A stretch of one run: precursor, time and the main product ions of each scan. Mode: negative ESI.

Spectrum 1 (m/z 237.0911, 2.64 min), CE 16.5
237.091 100
106.973 4
196.995 4
185.866 3
185.979 3
165.050 3
201.831 3
149.087 2
195.963 2
170.889 2
190.865 1
120.013 1
158.868 1
172.930 1

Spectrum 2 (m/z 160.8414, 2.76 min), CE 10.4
160.842 100
124.871 16
151.473 6

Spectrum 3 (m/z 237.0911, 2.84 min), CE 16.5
237.088 100
106.982 13
167.051 6
219.967 6
218.986 5
172.940 4
201.836 4
218.877 4
218.908 4
109.024 3
142.988 3
107.986 3
106.969 3
119.998 3

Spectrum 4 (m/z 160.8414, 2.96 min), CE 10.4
160.843 100
119.002 38
116.980 22
143.837 14
119.035 3

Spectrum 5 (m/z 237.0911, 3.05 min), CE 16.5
237.091 100
106.974 7
118.947 5
154.913 5
198.982 4
212.013 4
124.918 4
150.917 4
192.991 4
165.045 4
109.028 4
193.064 4
167.042 4
154.995 3

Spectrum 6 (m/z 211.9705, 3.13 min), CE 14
154.012 100
155.012 15
110.020 8
125.877 6
110.996 6
106.919 6
136.001 4
154.957 3
135.975 3
156.913 3
192.972 3

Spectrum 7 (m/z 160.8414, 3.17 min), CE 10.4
160.842 100
160.819 27

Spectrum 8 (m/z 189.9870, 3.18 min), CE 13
132.030 100
115.003 29
132.010 21
133.032 17
158.847 16
102.948 16
143.970 10
131.948 8
129.953 8
116.000 7
154.009 7
103.013 5
134.037 4
101.954 4

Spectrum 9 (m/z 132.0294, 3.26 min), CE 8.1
114.006 100
132.029 50

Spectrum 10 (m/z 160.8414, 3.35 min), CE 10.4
160.843 100
136.919 52
120.938 39
129.866 34
147.886 23
143.862 16
118.038 15
119.001 11
129.888 6

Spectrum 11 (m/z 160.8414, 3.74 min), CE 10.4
160.842 100
116.984 10

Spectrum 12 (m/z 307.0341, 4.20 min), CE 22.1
143.002 100
214.988 94
128.986 84
217.003 73
142.986 38
140.974 20
214.950 19
216.971 18
127.970 18
200.971 18
217.993 17
282.980 13
201.955 11
242.987 10

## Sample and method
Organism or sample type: Homo sapiens
Mass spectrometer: Agilent 6550 QTOF
Preparation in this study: Chloroform-methanol (2:1) extraction split into aqueous and organic fractions, reconstituted in methanol-water with reserpine internal standard; HILIC and RPLC on Agilent 6550 Q-TOF, positive and negative ionization.
Method: HILIC negative mode
Material: follicular fluid
Clinical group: unexplained infertility
Sample: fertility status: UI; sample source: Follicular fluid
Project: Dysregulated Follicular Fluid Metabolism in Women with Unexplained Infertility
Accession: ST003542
